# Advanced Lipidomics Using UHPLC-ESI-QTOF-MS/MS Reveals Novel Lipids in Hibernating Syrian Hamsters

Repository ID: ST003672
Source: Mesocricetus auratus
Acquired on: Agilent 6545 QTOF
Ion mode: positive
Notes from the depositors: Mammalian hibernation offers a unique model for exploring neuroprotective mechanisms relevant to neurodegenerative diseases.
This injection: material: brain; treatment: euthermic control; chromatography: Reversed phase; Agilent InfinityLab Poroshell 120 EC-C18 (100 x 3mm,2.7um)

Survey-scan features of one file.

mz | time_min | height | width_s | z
211.142 | 0.34 | 7.8e2 | 17 | -
349.062 | 0.67 | 6.4e3 | 3 | -
443.306 | 0.67 | 2.1e3 | 4 | -
409.320 | 0.67 | 1.9e3 | 3 | -
395.305 | 0.67 | 1.8e3 | 3 | -
423.336 | 0.67 | 1.6e3 | 3 | -
429.290 | 0.67 | 1.6e3 | 4 | -
457.320 | 0.67 | 1.4e3 | 3 | -
343.054 | 0.69 | 6.5e3 | 4 | -
158.045 | 0.69 | 5.5e3 | 4 | -
452.394 | 0.69 | 9.7e2 | 13 | -
196.061 | 0.70 | 7.1e3 | 4 | -
162.076 | 0.70 | 5.0e3 | 5 | -
204.087 | 0.70 | 3.4e3 | 4 | -
198.038 | 0.70 | 2.3e3 | 4 | -
405.191 | 0.70 | 1.7e3 | 6 | -
152.070 | 0.70 | 1.7e3 | 6 | -
372.107 | 0.70 | 1.4e3 | 4 | -
234.133 | 0.72 | 6.4e3 | 5 | -
204.123 | 0.72 | 5.9e3 | 5 | -
198.088 | 0.72 | 5.7e3 | 3 | -
144.065 | 0.72 | 5.3e3 | 5 | -
283.019 | 0.72 | 4.2e3 | 4 | -
202.108 | 0.72 | 3.5e3 | 3 | -
182.081 | 0.72 | 3.3e3 | 4 | -
184.096 | 0.72 | 3.1e3 | 4 | -
221.119 | 0.72 | 2.7e3 | 4 | -
127.039 | 0.72 | 2.3e3 | 3 | -
109.029 | 0.72 | 2.2e3 | 4 | -
172.096 | 0.72 | 1.9e3 | 8 | -
128.071 | 0.72 | 1.6e3 | 7 | -
291.071 | 0.74 | 5.0e3 | 4 | -
249.156 | 0.74 | 3.2e3 | 7 | -
120.102 | 0.74 | 2.6e3 | 7 | -
241.154 | 0.74 | 2.5e3 | 6 | -
129.066 | 0.74 | 2.1e3 | 4 | -
122.071 | 0.74 | 2.0e3 | 7 | -
112.896 | 0.75 | 6.6e3 | 3 | -
152.022 | 0.75 | 6.1e3 | 4 | -
388.254 | 0.75 | 5.3e3 | 5 | -
169.059 | 0.75 | 4.9e3 | 3 | -
104.992 | 0.75 | 4.3e3 | 3 | -
215.964 | 0.75 | 3.8e3 | 4 | -
245.954 | 0.75 | 2.7e3 | 4 | -
193.983 | 0.75 | 2.6e3 | 5 | -
229.980 | 0.75 | 2.4e3 | 3 | -
140.069 | 0.75 | 2.3e3 | 9 | -
296.066 | 0.75 | 2.0e3 | 3 | -
101.071 | 0.75 | 1.2e3 | 6 | -
547.361 | 0.75 | 1.1e3 | 4 | -
268.104 | 0.75 | 1.0e3 | 5 | -
112.051 | 0.75 | 9.9e2 | 9 | -
445.292 | 0.75 | 9.2e2 | 32 | -
163.152 | 0.75 | 8.4e2 | 4 | -
212.958 | 0.77 | 6.2e3 | 3 | -
231.939 | 0.77 | 6.1e3 | 5 | -
116.071 | 0.77 | 5.5e3 | 7 | -
300.946 | 0.77 | 5.1e3 | 4 | -
316.920 | 0.77 | 4.8e3 | 3 | -
200.068 | 0.77 | 4.7e3 | 5 | -
277.105 | 0.77 | 4.6e3 | 4 | -
108.946 | 0.77 | 3.8e3 | 6 | -
344.228 | 0.77 | 3.2e3 | 6 | 1
260.932 | 0.77 | 2.7e3 | 3 | -
159.028 | 0.77 | 2.5e3 | 5 | -
276.905 | 0.77 | 2.5e3 | 4 | -
247.913 | 0.77 | 2.4e3 | 5 | -
209.957 | 0.77 | 1.9e3 | 5 | -
320.975 | 0.77 | 1.9e3 | 16 | -
491.298 | 0.77 | 1.7e3 | 7 | -
176.008 | 0.77 | 1.4e3 | 4 | -
327.201 | 0.77 | 1.4e3 | 10 | -
503.334 | 0.77 | 1.4e3 | 5 | -
110.035 | 0.77 | 1.1e3 | 5 | -
463.266 | 0.77 | 9.2e2 | 6 | -
489.318 | 0.77 | 8.8e2 | 4 | -
371.227 | 0.77 | 8.4e2 | 4 | -
175.001 | 0.79 | 5.0e3 | 6 | -
188.068 | 0.79 | 4.8e3 | 4 | -
289.070 | 0.79 | 4.4e3 | 5 | -
251.114 | 0.79 | 3.8e3 | 5 | -
158.040 | 0.79 | 9.5e2 | 4 | -
378.215 | 0.79 | 8.8e2 | 12 | -
202.180 | 0.80 | 5.5e3 | 4 | -
298.994 | 0.80 | 2.4e3 | 10 | -
336.949 | 0.80 | 1.5e3 | 7 | -
262.084 | 0.80 | 1.3e3 | 5 | -
212.852 | 0.80 | 1.1e3 | 8 | -
296.184 | 0.80 | 1.0e3 | 4 | -
477.153 | 0.80 | 9.6e2 | 6 | -
205.096 | 0.80 | 8.9e2 | 4 | -
329.101 | 0.82 | 6.5e3 | 4 | -
166.086 | 0.82 | 6.4e3 | 6 | -
291.145 | 0.82 | 5.4e3 | 4 | -
325.188 | 0.82 | 5.3e3 | 3 | -
363.142 | 0.82 | 5.0e3 | 3 | -
216.159 | 0.82 | 4.8e3 | 4 | -
349.199 | 0.82 | 4.2e3 | 5 | 1
250.144 | 0.82 | 4.1e3 | 5 | -
461.158 | 0.82 | 2.2e3 | 7 | -
463.172 | 0.82 | 1.9e3 | 7 | -
242.175 | 0.82 | 1.8e3 | 4 | -
107.050 | 0.82 | 1.6e3 | 5 | -
323.171 | 0.82 | 1.6e3 | 4 | -
495.197 | 0.82 | 1.6e3 | 7 | -
443.147 | 0.82 | 1.4e3 | 8 | -
126.104 | 0.82 | 1.4e3 | 6 | -
361.127 | 0.82 | 1.4e3 | 4 | -
427.153 | 0.82 | 1.3e3 | 7 | -
441.189 | 0.82 | 1.3e3 | 12 | -
260.193 | 0.82 | 1.3e3 | 7 | -
491.167 | 0.82 | 1.2e3 | 4 | -
192.123 | 0.82 | 1.2e3 | 14 | -
339.193 | 0.82 | 1.1e3 | 16 | -
337.105 | 0.82 | 1.1e3 | 6 | -
473.159 | 0.82 | 1.1e3 | 4 | -
582.267 | 0.82 | 1.0e3 | 6 | -
479.168 | 0.82 | 1.0e3 | 7 | -
325.107 | 0.82 | 9.6e2 | 5 | -
598.262 | 0.82 | 8.9e2 | 6 | -
279.145 | 0.82 | 8.9e2 | 7 | -
202.143 | 0.82 | 8.2e2 | 6 | -
198.149 | 0.82 | 8.1e2 | 8 | -
353.100 | 0.82 | 8.0e2 | 4 | -
353.229 | 0.84 | 3.6e3 | 6 | -
445.163 | 0.84 | 3.4e3 | 6 | -
477.188 | 0.84 | 3.1e3 | 8 | -
461.193 | 0.84 | 2.6e3 | 10 | -
423.178 | 0.84 | 2.6e3 | 7 | 1
367.210 | 0.84 | 2.5e3 | 6 | -
459.178 | 0.84 | 2.5e3 | 6 | -
447.177 | 0.84 | 2.5e3 | 6 | -
493.183 | 0.84 | 2.3e3 | 6 | -
475.173 | 0.84 | 2.2e3 | 5 | -
301.106 | 0.84 | 1.9e3 | 5 | -
429.168 | 0.84 | 1.9e3 | 10 | -
566.272 | 0.84 | 1.7e3 | 10 | -
479.204 | 0.84 | 1.6e3 | 10 | -
176.876 | 0.84 | 1.6e3 | 12 | -
277.175 | 0.84 | 1.5e3 | 11 | -
109.076 | 0.84 | 1.2e3 | 5 | -
347.182 | 0.84 | 1.2e3 | 4 | -
384.238 | 0.84 | 1.2e3 | 8 | -
230.176 | 0.84 | 1.1e3 | 6 | -
264.159 | 0.84 | 1.1e3 | 13 | -
425.193 | 0.84 | 1.0e3 | 5 | -
301.175 | 0.84 | 9.4e2 | 4 | -
590.275 | 0.84 | 8.9e2 | 10 | -
485.284 | 0.84 | 8.9e2 | 18 | -
339.121 | 0.84 | 8.7e2 | 7 | -
225.016 | 0.84 | 8.6e2 | 32 | -
337.196 | 0.84 | 8.3e2 | 13 | -
610.298 | 0.84 | 8.0e2 | 8 | -
235.133 | 0.84 | 7.8e2 | 7 | -
437.159 | 0.84 | 7.5e2 | 4 | -
215.139 | 0.85 | 5.5e3 | 4 | -
222.029 | 0.85 | 4.4e3 | 9 | -
270.181 | 0.85 | 3.5e3 | 4 | -
203.148 | 0.85 | 3.2e3 | 11 | -
431.183 | 0.85 | 2.5e3 | 10 | -
178.108 | 0.85 | 2.2e3 | 14 | -
439.173 | 0.85 | 2.1e3 | 6 | -
550.277 | 0.85 | 1.8e3 | 9 | -
415.188 | 0.85 | 1.5e3 | 10 | -
548.262 | 0.85 | 1.3e3 | 9 | -
443.274 | 0.85 | 1.2e3 | 12 | -
401.158 | 0.85 | 1.1e3 | 5 | -
240.169 | 0.85 | 1.1e3 | 5 | -
125.000 | 0.85 | 9.4e2 | 12 | -
383.183 | 0.85 | 9.3e2 | 13 | -
572.260 | 0.85 | 8.8e2 | 8 | -
576.292 | 0.85 | 8.3e2 | 14 | -
381.170 | 0.85 | 7.8e2 | 5 | -
217.155 | 0.87 | 5.2e3 | 4 | -
303.192 | 0.87 | 3.9e3 | 4 | -
369.132 | 0.87 | 3.6e3 | 5 | -
271.166 | 0.87 | 3.0e3 | 4 | -
206.056 | 0.87 | 2.9e3 | 26 | -
144.102 | 0.87 | 2.9e3 | 21 | -
161.129 | 0.87 | 2.7e3 | 18 | -
174.149 | 0.87 | 2.6e3 | 4 | -
189.134 | 0.87 | 2.4e3 | 14 | -
455.203 | 0.87 | 2.2e3 | 6 | -
357.132 | 0.87 | 1.9e3 | 6 | -
377.230 | 0.87 | 1.6e3 | 7 | -
463.209 | 0.87 | 1.5e3 | 11 | -
459.272 | 0.87 | 1.5e3 | 5 | -
196.878 | 0.87 | 1.4e3 | 17 | -
387.145 | 0.87 | 1.4e3 | 6 | -
451.173 | 0.87 | 1.3e3 | 8 | -
471.199 | 0.87 | 1.1e3 | 4 | -
469.183 | 0.87 | 1.1e3 | 7 | -
393.216 | 0.87 | 1.0e3 | 8 | -
532.267 | 0.87 | 1.0e3 | 7 | -
368.245 | 0.87 | 9.7e2 | 10 | -
309.118 | 0.87 | 8.2e2 | 5 | -
149.100 | 0.87 | 8.0e2 | 117 | -
323.126 | 0.87 | 7.9e2 | 6 | -
371.184 | 0.87 | 7.8e2 | 7 | -
407.183 | 0.89 | 5.2e3 | 8 | 1
309.192 | 0.89 | 3.7e3 | 4 | -
347.147 | 0.89 | 3.5e3 | 4 | -
389.230 | 0.89 | 3.4e3 | 5 | -
391.189 | 0.89 | 3.4e3 | 8 | 1
367.246 | 0.89 | 3.3e3 | 4 | -
427.280 | 0.89 | 3.1e3 | 6 | -
405.168 | 0.89 | 2.7e3 | 9 | -
439.209 | 0.89 | 2.7e3 | 8 | 1
370.260 | 0.89 | 2.3e3 | 9 | 1
252.168 | 0.89 | 2.1e3 | 6 | -
278.176 | 0.89 | 1.9e3 | 6 | -
570.339 | 0.89 | 1.7e3 | 8 | -
244.191 | 0.89 | 1.7e3 | 5 | -
315.194 | 0.89 | 1.6e3 | 9 | -
421.163 | 0.89 | 1.6e3 | 9 | -
386.253 | 0.89 | 1.5e3 | 9 | -
586.334 | 0.89 | 1.4e3 | 6 | -
465.261 | 0.89 | 1.3e3 | 11 | -
282.180 | 0.89 | 1.3e3 | 4 | -
373.198 | 0.89 | 1.0e3 | 13 | -
443.183 | 0.89 | 9.9e2 | 11 | -
259.165 | 0.89 | 9.3e2 | 6 | -
447.250 | 0.89 | 8.4e2 | 6 | -
453.189 | 0.90 | 3.2e3 | 9 | 1
335.221 | 0.90 | 3.0e3 | 13 | 1
333.204 | 0.90 | 2.3e3 | 11 | -
341.209 | 0.90 | 2.0e3 | 8 | -
528.294 | 0.90 | 1.8e3 | 8 | -
451.280 | 0.90 | 1.6e3 | 11 | -
160.902 | 0.90 | 1.5e3 | 20 | -
357.204 | 0.90 | 1.3e3 | 14 | -
544.289 | 0.90 | 1.3e3 | 6 | -
459.305 | 0.90 | 1.3e3 | 17 | -
100.112 | 0.90 | 1.2e3 | 18 | -
479.276 | 0.90 | 1.2e3 | 12 | -
497.287 | 0.90 | 1.2e3 | 12 | -
441.259 | 0.90 | 1.2e3 | 7 | -
397.221 | 0.90 | 1.1e3 | 8 | -
387.214 | 0.90 | 1.1e3 | 15 | -
273.184 | 0.90 | 1.0e3 | 15 | -
176.138 | 0.90 | 1.0e3 | 9 | -
431.258 | 0.90 | 9.3e2 | 7 | -
475.301 | 0.90 | 9.2e2 | 7 | -
109.102 | 0.90 | 7.6e2 | 38 | -
231.170 | 0.92 | 4.1e3 | 4 | -
437.194 | 0.92 | 3.7e3 | 9 | 1
371.149 | 0.92 | 3.7e3 | 6 | -
409.269 | 0.92 | 2.9e3 | 9 | -
284.197 | 0.92 | 2.7e3 | 6 | -
369.204 | 0.92 | 1.9e3 | 15 | -
403.280 | 0.92 | 1.6e3 | 11 | -
403.153 | 0.92 | 1.5e3 | 4 | -
385.198 | 0.92 | 1.3e3 | 13 | -
417.272 | 0.92 | 1.2e3 | 7 | -
385.268 | 0.92 | 1.1e3 | 11 | -
413.173 | 0.92 | 1.1e3 | 6 | -
373.176 | 0.92 | 1.1e3 | 5 | -
568.324 | 0.92 | 1.1e3 | 10 | -
592.320 | 0.92 | 1.0e3 | 12 | -
228.195 | 0.92 | 1.0e3 | 4 | -
405.260 | 0.92 | 9.7e2 | 7 | -
434.277 | 0.92 | 9.7e2 | 6 | -
418.281 | 0.92 | 8.7e2 | 7 | -
578.308 | 0.92 | 8.7e2 | 14 | -
299.199 | 0.92 | 8.4e2 | 13 | -
151.113 | 0.92 | 7.9e2 | 23 | -
558.281 | 0.92 | 7.7e2 | 12 | -
441.296 | 0.94 | 5.1e3 | 7 | 1
391.246 | 0.94 | 5.0e3 | 5 | -
421.199 | 0.94 | 5.0e3 | 7 | 1
425.264 | 0.94 | 4.1e3 | 7 | 1
365.231 | 0.94 | 3.0e3 | 10 | 1
423.213 | 0.94 | 2.6e3 | 6 | -
435.178 | 0.94 | 2.6e3 | 9 | -
449.265 | 0.94 | 2.3e3 | 11 | 1
381.260 | 0.94 | 2.3e3 | 4 | -
381.227 | 0.94 | 2.1e3 | 11 | -
481.292 | 0.94 | 1.8e3 | 11 | 1
445.198 | 0.94 | 1.8e3 | 9 | -
407.247 | 0.94 | 1.7e3 | 8 | -
405.226 | 0.94 | 1.7e3 | 8 | -
485.357 | 0.94 | 1.7e3 | 4 | -
389.172 | 0.94 | 1.7e3 | 8 | -
415.208 | 0.94 | 1.6e3 | 9 | -
287.208 | 0.94 | 1.3e3 | 106 | -
550.313 | 0.94 | 1.3e3 | 10 | -
419.278 | 0.94 | 1.3e3 | 19 | -
401.266 | 0.94 | 1.3e3 | 16 | -
652.383 | 0.94 | 1.2e3 | 7 | -
556.325 | 0.94 | 1.1e3 | 8 | -
410.264 | 0.94 | 9.0e2 | 8 | -
471.269 | 0.94 | 8.8e2 | 6 | -
345.206 | 0.94 | 8.7e2 | 11 | -
400.293 | 0.94 | 7.8e2 | 9 | -
457.290 | 0.95 | 4.2e3 | 7 | 1
419.183 | 0.95 | 2.6e3 | 7 | -
363.216 | 0.95 | 2.4e3 | 8 | 1
367.188 | 0.95 | 2.4e3 | 11 | -
351.194 | 0.95 | 1.9e3 | 7 | -
508.267 | 0.95 | 1.6e3 | 10 | 1
463.281 | 0.95 | 1.4e3 | 10 | -
400.269 | 0.95 | 1.2e3 | 21 | -
416.265 | 0.95 | 1.1e3 | 9 | -
465.224 | 0.95 | 9.8e2 | 14 | -
529.296 | 0.95 | 9.3e2 | 8 | -
355.187 | 0.95 | 9.2e2 | 15 | -
270.145 | 0.95 | 9.0e2 | 23 | -
453.257 | 0.95 | 8.5e2 | 5 | -
414.249 | 0.95 | 8.4e2 | 6 | -
439.280 | 0.97 | 5.0e3 | 6 | 1
473.285 | 0.97 | 2.7e3 | 8 | 1
369.274 | 0.97 | 2.0e3 | 8 | -
254.186 | 0.97 | 1.6e3 | 7 | -
383.218 | 0.97 | 1.5e3 | 11 | -
379.212 | 0.97 | 1.4e3 | 13 | -
347.222 | 0.97 | 1.3e3 | 21 | -
337.235 | 0.97 | 1.2e3 | 13 | -
375.191 | 0.97 | 1.2e3 | 6 | -
510.316 | 0.97 | 1.1e3 | 7 | -
363.251 | 0.97 | 1.0e3 | 7 | -
594.302 | 0.97 | 9.3e2 | 14 | -
455.275 | 0.99 | 4.6e3 | 6 | 1
293.211 | 0.99 | 2.5e3 | 9 | -
245.186 | 0.99 | 2.4e3 | 4 | -
399.214 | 0.99 | 2.3e3 | 8 | -
311.222 | 0.99 | 2.2e3 | 8 | 1
353.209 | 0.99 | 1.7e3 | 8 | -
393.268 | 0.99 | 1.7e3 | 6 | -
359.219 | 0.99 | 1.6e3 | 13 | -
467.311 | 0.99 | 1.6e3 | 17 | -
371.220 | 0.99 | 1.5e3 | 12 | -
399.236 | 0.99 | 1.5e3 | 7 | -
485.322 | 0.99 | 1.4e3 | 13 | -
483.306 | 0.99 | 1.3e3 | 15 | -
396.279 | 0.99 | 1.2e3 | 4 | -
469.327 | 0.99 | 1.2e3 | 16 | -
383.247 | 0.99 | 1.2e3 | 12 | -
313.237 | 0.99 | 1.2e3 | 10 | -
349.179 | 0.99 | 1.1e3 | 9 | -
708.442 | 0.99 | 1.1e3 | 6 | -
668.377 | 0.99 | 1.1e3 | 9 | -
429.259 | 0.99 | 1.0e3 | 5 | -
419.311 | 0.99 | 1.0e3 | 17 | -
654.362 | 0.99 | 1.0e3 | 5 | -
501.317 | 0.99 | 1.0e3 | 11 | -
724.439 | 0.99 | 9.7e2 | 7 | -
455.311 | 0.99 | 9.7e2 | 11 | -
375.251 | 0.99 | 9.3e2 | 13 | -
354.264 | 0.99 | 8.6e2 | 7 | -
710.422 | 0.99 | 8.6e2 | 9 | -
443.241 | 0.99 | 8.5e2 | 6 | -
638.364 | 0.99 | 8.4e2 | 5 | -
233.152 | 0.99 | 8.4e2 | 17 | -
499.300 | 0.99 | 8.1e2 | 11 | -
445.327 | 0.99 | 7.6e2 | 41 | -
540.331 | 0.99 | 7.5e2 | 10 | -
411.285 | 1.00 | 2.5e3 | 11 | 1
423.285 | 1.00 | 1.5e3 | 24 | -
401.302 | 1.00 | 1.4e3 | 21 | -
437.264 | 1.00 | 1.3e3 | 11 | -
536.298 | 1.00 | 1.2e3 | 11 | -
421.269 | 1.00 | 1.2e3 | 9 | -
346.258 | 1.00 | 1.0e3 | 8 | -
394.275 | 1.00 | 9.7e2 | 10 | -
361.230 | 1.00 | 9.5e2 | 21 | -
549.389 | 1.00 | 7.8e2 | 8 | -
430.244 | 1.02 | 4.6e3 | 5 | -
130.097 | 1.02 | 2.5e3 | 34 | -
158.092 | 1.04 | 1.4e3 | 28 | -
384.307 | 1.05 | 2.4e3 | 16 | -
503.267 | 1.05 | 1.3e3 | 8 | -
366.301 | 1.05 | 9.0e2 | 11 | -
269.210 | 1.05 | 8.6e2 | 14 | -
202.886 | 1.05 | 8.4e2 | 37 | -
489.296 | 1.07 | 5.2e3 | 4 | 1
281.139 | 1.07 | 2.9e3 | 4 | -
523.361 | 1.07 | 2.8e3 | 12 | -
507.365 | 1.07 | 2.8e3 | 5 | 1
135.081 | 1.07 | 2.6e3 | 4 | -
453.169 | 1.07 | 2.5e3 | 4 | -
460.270 | 1.07 | 2.2e3 | 4 | -
397.199 | 1.07 | 2.1e3 | 8 | -
431.305 | 1.07 | 1.8e3 | 10 | -
417.294 | 1.07 | 1.5e3 | 13 | -
435.283 | 1.07 | 1.5e3 | 23 | -
560.331 | 1.07 | 1.3e3 | 9 | 1
548.322 | 1.07 | 1.3e3 | 4 | -
395.291 | 1.07 | 1.2e3 | 7 | -
524.277 | 1.07 | 1.0e3 | 11 | 1
488.298 | 1.07 | 9.4e2 | 6 | -
491.334 | 1.07 | 9.3e2 | 14 | -
475.337 | 1.07 | 9.1e2 | 17 | -
107.086 | 1.07 | 7.9e2 | 23 | -
199.990 | 1.07 | 7.9e2 | 29 | -
180.127 | 1.07 | 7.8e2 | 13 | -
447.297 | 1.09 | 2.2e3 | 7 | 1
189.160 | 1.09 | 1.9e3 | 27 | -
259.202 | 1.09 | 1.0e3 | 5 | -
416.337 | 1.09 | 9.5e2 | 15 | -
177.125 | 1.09 | 7.8e2 | 36 | -
